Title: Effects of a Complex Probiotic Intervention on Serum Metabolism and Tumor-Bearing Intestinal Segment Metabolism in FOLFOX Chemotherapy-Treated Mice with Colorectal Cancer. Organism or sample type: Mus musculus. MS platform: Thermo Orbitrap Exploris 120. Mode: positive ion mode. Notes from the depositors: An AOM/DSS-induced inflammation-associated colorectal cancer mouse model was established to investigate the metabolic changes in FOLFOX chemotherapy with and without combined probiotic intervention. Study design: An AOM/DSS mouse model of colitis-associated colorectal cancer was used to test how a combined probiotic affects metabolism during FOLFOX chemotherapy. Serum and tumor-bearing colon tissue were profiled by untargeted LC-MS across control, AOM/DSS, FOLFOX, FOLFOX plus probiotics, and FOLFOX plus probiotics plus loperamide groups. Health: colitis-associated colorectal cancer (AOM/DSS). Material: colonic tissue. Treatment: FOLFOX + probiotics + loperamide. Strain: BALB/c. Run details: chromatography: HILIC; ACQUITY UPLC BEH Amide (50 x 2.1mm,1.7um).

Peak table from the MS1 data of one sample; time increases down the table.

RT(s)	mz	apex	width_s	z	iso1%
35	850.668	1.5e6	3	1	56
35	788.557	1.4e6	3	1	46
35	844.619	1.3e6	3	-	-
35	890.659	1.2e6	3	-	-
35	87.842	1.2e6	3	-	-
35	88.066	1.2e6	3	-	-
35	92.958	8.9e5	3	-	-
35	800.556	8.7e5	4	-	-
35	144.065	7.0e5	3	-	-
35	88.178	6.4e5	3	-	-
35	92.286	6.4e5	3	-	-
35	802.572	6.1e5	3	-	-
35	870.540	5.3e5	3	-	-
35	453.210	3.0e5	4	-	-
36	89.955	2.9e6	2	-	-
36	90.290	1.9e6	3	-	-
36	89.731	1.8e6	2	-	-
36	846.539	1.7e6	5	1	57
36	92.510	1.6e6	3	-	-
36	824.611	1.5e6	4	1	52
36	844.524	1.4e6	5	1	59
36	380.330	1.4e6	3	-	-
36	764.557	1.2e6	3	1	40
36	872.554	1.2e6	3	1	38
36	83.170	9.9e5	5	-	-
36	92.621	8.4e5	3	-	-
36	83.394	7.8e5	4	-	-
36	762.543	7.7e5	4	-	-
36	874.566	5.0e5	3	-	-
36	83.282	4.3e5	5	-	-
36	202.652	3.8e5	3	-	-
36	83.506	3.6e5	6	-	-
36	83.618	3.2e5	6	-	-
36	86.951	2.1e6	5	-	-
36	90.065	2.1e6	3	-	-
36	828.549	1.6e6	5	1	60
36	738.542	1.1e6	7	1	48
36	173.092	5.7e5	4	-	-
36	786.480	5.0e5	6	-	-
36	346.347	4.7e5	3	-	-
37	84.510	2.1e6	3	-	-
37	84.284	1.9e6	9	-	-
37	318.315	1.4e6	4	-	-
37	1113.892	1.1e6	3	-	-
37	740.557	8.1e5	9	1	55
37	85.399	7.2e5	6	-	-
37	83.083	3.1e5	5	-	-
37	88.510	3.0e5	3	-	-
37	89.395	2.4e5	5	-	-
38	91.056	2.0e6	4	-	-
38	168.065	1.2e6	14	-	-
38	1085.862	1.1e6	3	1	84
38	80.503	8.7e5	7	-	-
38	795.569	7.6e5	7	-	-
38	746.511	6.8e5	9	1	57
38	150.055	6.6e5	6	-	-
38	788.520	6.0e5	7	-	-
38	1089.889	5.4e5	3	-	-
38	80.615	4.8e5	7	-	-
38	195.644	3.4e5	6	-	-
38	212.237	2.1e6	3	-	-
38	338.260	1.3e6	5	1	26
38	184.073	1.2e6	13	-	-
38	778.533	8.7e5	8	-	-
38	76.075	8.3e5	4	-	-
38	825.560	8.2e5	8	-	-
38	1061.861	8.2e5	3	-	-
38	134.098	6.7e5	3	-	-
38	134.095	3.6e5	5	-	-
38	714.543	3.6e5	10	-	-
38	710.513	3.6e5	5	-	-
38	87.736	3.6e5	8	-	-
38	76.074	3.1e5	5	-	-
39	87.512	2.4e6	8	-	-
39	822.537	2.1e6	6	1	37
39	84.733	1.0e6	3	-	-
39	1063.873	8.4e5	3	-	-
39	800.614	8.4e5	6	-	-
39	87.624	7.2e5	3	-	-
39	722.511	6.1e5	10	1	57
39	302.283	4.9e5	4	-	-
39	86.729	3.9e5	8	-	-
39	82.509	3.1e5	4	-	-
39	88.062	2.3e5	7	-	-
40	81.395	2.9e6	3	-	-
40	774.598	2.4e6	9	1	49
40	87.288	2.1e6	8	-	-
40	284.331	2.0e6	5	1	28
40	276.269	8.6e5	4	-	-
40	730.571	7.7e5	12	-	-
40	346.310	7.6e5	5	1	33
40	83.068	5.1e5	8	-	-
40	390.336	4.4e5	4	-	-
40	90.291	3.1e5	5	-	-
40	368.352	2.0e6	5	1	31
40	755.540	2.0e6	9	-	-
40	824.553	1.7e6	7	-	-
40	700.525	1.3e6	9	-	-
40	82.957	1.1e6	8	-	-
40	84.062	8.3e5	9	-	-
40	302.305	7.7e5	5	-	-
40	82.733	6.2e5	9	-	-
40	779.539	5.6e5	8	-	-
40	370.367	4.7e5	3	-	-
40	691.546	3.7e5	7	-	-
40	84.947	3.6e5	7	-	-
40	189.644	3.5e5	8	-	-
40	757.600	2.9e5	3	-	-
40	82.844	2.9e5	9	-	-
40	85.507	2.6e5	7	-	-
41	702.542	1.8e6	11	1	37
41	716.558	1.8e6	10	-	-
41	728.558	1.5e6	9	1	40
41	340.320	7.0e5	6	-	-
41	771.513	5.5e5	19	-	-
41	784.078	5.0e5	4	-	-
41	85.395	4.8e5	9	-	-
42	372.243	1.4e6	6	1	36
42	108.055	1.3e6	5	-	-
42	84.733	1.0e6	6	-	-
42	366.336	1.0e6	5	1	34
42	729.526	6.7e5	7	-	-
42	771.066	5.5e5	9	-	-
42	786.523	5.2e5	8	-	-
42	190.148	2.9e5	8	-	-
42	674.510	2.8e5	9	-	-
42	761.550	1.1e6	6	-	-
42	701.528	5.7e5	8	-	-
42	184.206	4.7e5	5	-	-
42	82.953	3.4e5	8	-	-
43	228.268	2.7e6	7	1	20
43	770.509	1.2e6	16	-	-
43	717.562	7.7e5	9	-	-
43	704.558	7.1e5	5	1	35
43	693.562	7.0e5	9	-	-
43	314.305	5.1e5	5	-	-
43	70.029	4.8e5	3	-	-
43	302.170	4.5e5	5	-	-
43	84.173	4.0e5	7	-	-
43	79.842	3.3e5	9	-	-
43	82.729	3.1e5	9	-	-
44	81.507	1.9e6	9	-	-
44	728.520	1.3e6	9	-	-
44	690.543	5.6e5	9	-	-
44	81.171	5.1e5	6	-	-
44	81.842	4.9e5	8	-	-
44	314.341	4.6e5	5	-	-
44	735.658	3.2e5	5	-	-
44	80.062	3.1e5	8	-	-
44	82.281	3.0e5	7	-	-
44	827.596	2.7e5	10	-	-
44	758.736	2.4e5	3	3	110
44	81.731	2.2e6	7	-	-
44	348.326	1.0e6	6	1	26
44	738.507	5.2e5	11	1	33
44	281.295	4.9e5	5	-	-
44	702.505	4.5e5	9	1	44
44	339.289	2.5e5	11	-	-
44	746.512	2.4e5	4	-	-
44	715.511	2.3e5	7	-	-
45	300.191	1.6e6	7	-	-
45	692.558	1.5e6	9	-	-
45	78.505	1.0e6	9	-	-
45	78.616	4.0e5	9	-	-
45	758.063	3.4e5	7	-	-
45	113.071	2.6e5	8	-	-
46	226.180	5.9e5	4	-	-
46	386.398	2.4e5	4	-	-
46	337.273	2.3e5	9	-	-
46	207.097	1.4e6	5	-	-
46	251.077	1.3e6	5	-	-
46	358.227	8.3e5	6	1	21
46	714.506	5.5e5	9	-	-
46	511.302	5.1e5	14	-	-
46	709.548	5.0e5	9	-	-
46	337.237	4.9e5	5	-	-
46	826.597	4.5e5	9	-	-
46	770.060	4.1e5	8	-	-
46	244.190	3.9e5	3	-	-
46	735.486	3.0e5	4	-	-
46	800.581	2.9e5	11	-	-
47	177.087	2.1e6	4	-	-
47	217.118	1.7e6	5	1	9
47	270.315	1.4e6	5	1	17
47	678.506	1.0e6	9	1	43
47	318.300	6.9e5	3	-	-
47	692.521	6.3e5	9	1	45
47	159.076	6.0e5	3	-	-
47	187.107	5.6e5	7	-	-
47	690.506	4.7e5	13	1	48
47	509.287	4.3e5	13	-	-
47	120.065	3.2e5	11	-	-
48	212.118	1.5e6	5	1	12
48	166.050	7.7e5	20	-	-
48	760.536	6.2e5	5	-	-
48	529.529	4.5e5	6	1	32
48	200.996	2.3e5	23	-	-
48	274.274	2.7e6	15	1	18
48	316.321	1.4e6	7	1	27
48	99.092	3.8e5	21	-	-
